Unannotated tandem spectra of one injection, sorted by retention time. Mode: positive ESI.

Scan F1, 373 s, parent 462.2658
        M/Z  Height (%)
   148.0788        11.8
   149.0604        15.8
   150.0582        13.1
   187.0322        13.6
   275.2153        11.1
   278.0652        15.1
   278.2069        36.7
   279.2090        13.1
   303.1021        10.3
   339.1497        11.2
   388.2370        12.3
   390.2595        27.8
   391.2625       100.0
   392.2684        24.5

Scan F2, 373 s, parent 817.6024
        M/Z  Height (%)
   166.0839        16.6
   222.1042         9.2
   250.1033        45.7
   251.1069        24.2
   256.0798        11.1
   268.1095        12.8
   302.0905        13.6
   390.2588       100.0
   391.1552         9.6
   391.2621        27.2
   409.1688        10.8
   450.2815        31.7
   452.2297        17.8
   815.5085        13.1

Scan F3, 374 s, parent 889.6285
        M/Z  Height (%)
   260.0229        17.4
   278.0305        21.6
   324.0766        15.3
   390.2599        62.9
   406.1846       100.0
   407.1845        11.7
   450.2818        13.1
   506.2617        13.4
   520.3238        46.2
   521.3224        26.1
   522.2389        24.9
   522.2992        97.2
   523.3029        37.3
   757.5301        10.7

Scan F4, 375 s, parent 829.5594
        M/Z  Height (%)
   166.0800         4.7
   222.1072         7.2
   250.1017         3.1
   332.1837         3.4
   390.2612       100.0
   391.2620        34.0
   392.2681         7.4
   458.2487         9.1
   459.2487         6.9
   462.2368        56.0
   463.2397        14.0
   464.2337        18.8
   465.2362         6.9
   506.2631         4.8

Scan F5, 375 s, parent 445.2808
        M/Z  Height (%)
   149.0593        66.7
   166.1147        29.0
   187.0337        64.7
   214.1236        26.1
   228.0591        26.1
   333.6710        26.6
   342.1801        31.9
   342.6920        28.5
   344.1487        26.1
   350.2700        42.5
   361.6790        29.9
   387.2528       100.0
   390.2581        31.9
   409.2317        28.5

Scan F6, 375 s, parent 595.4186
        M/Z  Height (%)
   121.1040       100.0
   143.0742        51.7
   166.0788        59.5
   201.1321        59.5
   226.9486        93.1
   237.9066        51.7
   314.6824        50.0
   350.2724        51.7
   353.1373        48.3
   354.1912        56.0
   373.7169        54.3
   390.2604        97.4
   446.7560        76.8
   469.2359        49.1

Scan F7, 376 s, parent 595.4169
        M/Z  Height (%)
   226.9491       100.0
   294.6831        49.6
   342.1945        38.5
   350.2619        78.6
   390.2539        61.5
   401.2237        51.3
   421.0554        53.8
   424.7099        40.2
   425.1940        40.2
   444.0788        66.6
   445.7578        39.3
   450.2101        54.7
   585.7701        41.9
   592.2856        40.2

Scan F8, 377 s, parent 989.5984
        M/Z  Height (%)
   164.1056         3.0
   506.2630       100.0
   507.2658        32.3
   508.2612        38.1
   509.2632         7.8

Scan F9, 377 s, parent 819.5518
        M/Z  Height (%)
   164.0664        14.4
   228.0576        13.8
   250.1043        33.1
   284.0800        18.5
   306.1273        13.9
   390.2607       100.0
   391.2715        27.1
   409.1575        18.2
   450.2827        26.4
   452.2356        25.6
   458.2530        13.8
   471.2508        14.1
   506.2735        13.1
   817.5143        13.4

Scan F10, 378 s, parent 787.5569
        M/Z  Height (%)
   164.0688        14.2
   222.1118        14.9
   304.1237        25.8
   358.2337        14.9
   390.2597       100.0
   391.2633        35.3
   418.2533        21.5
   419.1759        13.8
   419.2579        18.3
   420.2349        40.1
   420.2671        56.0
   421.2340        14.0
   421.2743        14.0
   422.2391        21.6

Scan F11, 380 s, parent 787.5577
        M/Z  Height (%)
   166.0824        18.2
   221.0997         9.7
   222.1073        19.6
   266.0997        16.6
   279.2346         6.2
   390.2609       100.0
   391.2648        17.5
   407.2216         6.6
   418.2559         9.1
   419.1727         6.4
   420.2325        30.3
   420.2721        22.8
   421.2352         8.8
   743.5670         6.0

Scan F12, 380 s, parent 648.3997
        M/Z  Height (%)
   187.1047        19.6
   222.1095        18.9
   262.1907        21.8
   274.1141        18.9
   288.1597        54.2
   325.1940        21.4
   337.2288        22.5
   388.2100       100.0
   389.2090        30.2
   390.2619        32.4
   469.2321        19.3
   483.2401        20.4
   502.2918        26.6
   602.2327        18.9

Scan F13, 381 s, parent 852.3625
        M/Z  Height (%)
   166.0834         3.8
   222.1050         5.8
   226.9518         3.8
   350.2623         8.5
   388.2445         5.0
   390.2622       100.0
   391.2643        36.4
   392.2676         9.9
   447.0610         9.1
   449.0604         5.9
   483.0411         6.8
   485.0423        10.5
   487.0356         6.4
   506.2649         4.3

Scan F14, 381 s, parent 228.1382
        M/Z  Height (%)
   121.0625         8.0
   142.0818        12.9
   144.1041        15.8
   146.9615         7.1
   154.0865       100.0
   155.0910         6.9
   155.1174         7.2
   156.1082         8.4
   163.9392         8.8
   170.9667         7.6
   182.0826        16.9
   188.0941         7.9
   193.0695         8.2
   207.1230         7.5

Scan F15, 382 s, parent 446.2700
        M/Z  Height (%)
   170.1063        65.3
   172.0429        59.8
   232.0859        62.5
   233.1118        69.5
   250.1020        95.9
   301.2066        68.1
   332.1315        86.2
   387.7304        76.4
   390.2542       100.0
   392.2618        62.5
   402.2492        72.3
   412.1768        75.0
   424.1978        66.7
   439.9705        91.7

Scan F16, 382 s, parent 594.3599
        M/Z  Height (%)
   176.0675        31.3
   223.1095        10.9
   241.1066        26.3
   295.1094        22.8
   296.1200        12.9
   336.1373        10.5
   338.1586        41.4
   390.2590        20.4
   425.2888        14.5
   435.4281        12.1
   478.2044       100.0
   479.2085        33.1
   480.2109        15.4
   549.0604        10.9

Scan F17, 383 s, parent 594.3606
        M/Z  Height (%)
   176.0694        11.6
   226.9525         3.5
   241.1027        11.5
   295.1147         7.8
   336.1402         4.2
   338.1561        20.8
   390.2668         3.5
   392.1653         6.2
   422.1795         3.6
   432.2032         4.0
   478.2030       100.0
   479.2067        23.9
   480.2093         4.3
   576.3122         6.2

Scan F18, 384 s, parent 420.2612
        M/Z  Height (%)
   121.0505        13.5
   164.0639        16.9
   166.0825        71.5
   176.0651        15.4
   221.1017        31.2
   222.1095        53.2
   223.1109        15.0
   250.1038        15.8
   253.0980        19.2
   254.0916        16.0
   266.0992       100.0
   267.0979        13.9
   350.9025        14.8
   418.2590        13.3

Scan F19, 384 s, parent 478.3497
        M/Z  Height (%)
   225.0875        55.4
   229.0700        55.4
   251.1058        71.1
   261.1512        59.0
   270.0760        66.3
   290.1301        55.4
   307.0125        54.2
   312.0930        63.9
   352.0315        63.9
   379.1727        54.2
   444.2552        56.6
   446.8176        61.5
   461.1877        60.2
   476.2932       100.0

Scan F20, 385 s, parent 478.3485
        M/Z  Height (%)
   228.0441        41.6
   229.0882        39.8
   250.1073       100.0
   273.1460        51.3
   285.1081        42.5
   305.7377        39.8
   351.0350        41.6
   354.1974        53.1
   391.2670        51.3
   402.2572        48.7
   433.2133        52.2
   435.2513        47.8
   448.2828        38.9
   476.2923        38.9

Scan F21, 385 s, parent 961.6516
        M/Z  Height (%)
   295.1116         4.3
   338.1516         7.4
   350.1533         9.1
   390.2570         3.6
   448.1884         3.4
   478.2045        96.8
   479.2053        21.0
   480.2102        10.2
   481.2090         3.3
   576.3151         7.1
   577.3102         7.3
   594.3224       100.0
   595.3263        35.5
   596.3338         6.2

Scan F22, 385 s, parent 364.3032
        M/Z  Height (%)
   142.0853        20.6
   144.1057         5.4
   171.0394         5.0
   193.1633         5.1
   207.1773         6.0
   233.1756         5.1
   234.1428        13.9
   250.1091         6.4
   253.1788         5.0
   291.1616         5.5
   292.2317         8.3
   349.2475         5.1
   350.2690       100.0
   362.2569         5.2

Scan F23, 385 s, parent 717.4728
        M/Z  Height (%)
    91.0195         5.8
   147.9981         5.7
   274.1072         5.7
   345.1759         6.6
   350.1577       100.0
   351.1584        19.3
   375.2493         7.2
   384.1570         6.0
   388.2517         7.8
   390.2549        26.3
   392.2578         5.5
   420.2353         8.1
   443.0942         5.5
   482.2358         5.9

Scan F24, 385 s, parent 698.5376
        M/Z  Height (%)
    87.9286         4.4
   222.1080         6.2
   331.2309         4.6
   350.1589         6.6
   366.2754         6.6
   375.2514        18.2
   387.1911         4.8
   388.2489         3.7
   390.2109         6.2
   390.2619       100.0
   391.2631        28.1
   392.1711         5.3
   392.2655         7.0
   442.2191         3.9

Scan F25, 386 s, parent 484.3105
        M/Z  Height (%)
   164.1044        13.5
   179.0721         9.8
   192.1017        11.8
   210.1112        11.2
   215.0439        10.3
   226.1068         9.9
   228.0786        16.7
   246.0881        26.1
   354.1885        14.2
   452.2559       100.0
   453.2589        22.0
   454.2556        31.0
   455.2530        12.7
   482.3218        12.4

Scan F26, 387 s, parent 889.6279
        M/Z  Height (%)
   238.1214         8.8
   266.1396        14.8
   336.1440         8.5
   350.1570        51.4
   351.1597        17.4
   368.1630        12.3
   406.1830        55.2
   407.1872        13.2
   506.2644         8.9
   520.2442        15.1
   520.3228         9.7
   522.3043       100.0
   523.3041        34.0
   524.3065         8.6

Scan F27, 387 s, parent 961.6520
        M/Z  Height (%)
   295.1125         4.9
   338.1558         4.8
   351.1542         3.6
   391.2644         3.9
   392.1701         4.4
   406.1812         5.2
   478.2036        93.2
   479.2054        19.5
   480.2099         7.1
   522.3021         5.1
   576.3118         7.0
   594.3234       100.0
   595.3265        29.4
   596.3306         6.7

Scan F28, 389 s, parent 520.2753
        M/Z  Height (%)
   164.0714        22.5
   167.0681        14.3
   223.0936        21.6
   251.1094        11.3
   264.1190        14.5
   266.1362        19.2
   267.1462        11.3
   293.1206        11.5
   320.1438        13.0
   350.1584        77.7
   351.1629        27.8
   383.1532        36.5
   406.1824       100.0
   407.1852        16.5

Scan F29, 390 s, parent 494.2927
        M/Z  Height (%)
   146.0616         8.1
   147.0432        11.9
   155.0274         5.4
   164.0696         7.0
   165.0522         7.7
   176.8823         5.5
   183.0227        11.9
   200.0420         5.7
   236.2003         6.0
   260.0637         6.0
   370.2324         8.3
   378.2214        12.2
   406.2060         8.5
   466.2377       100.0

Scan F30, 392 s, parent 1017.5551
        M/Z  Height (%)
   518.3091         6.0
   520.2441       100.0
   521.2462        29.3
   522.2402        31.1
   522.3019         4.0
   523.2433         8.2
   648.3693         3.2

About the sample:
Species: Cyanobacteria
Mass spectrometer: maXis
Preparation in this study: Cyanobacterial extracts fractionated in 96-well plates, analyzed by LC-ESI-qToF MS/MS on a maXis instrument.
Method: LC-ESI-qToF MS/MS, maXis
Dataset: Cyanobacteria
Repository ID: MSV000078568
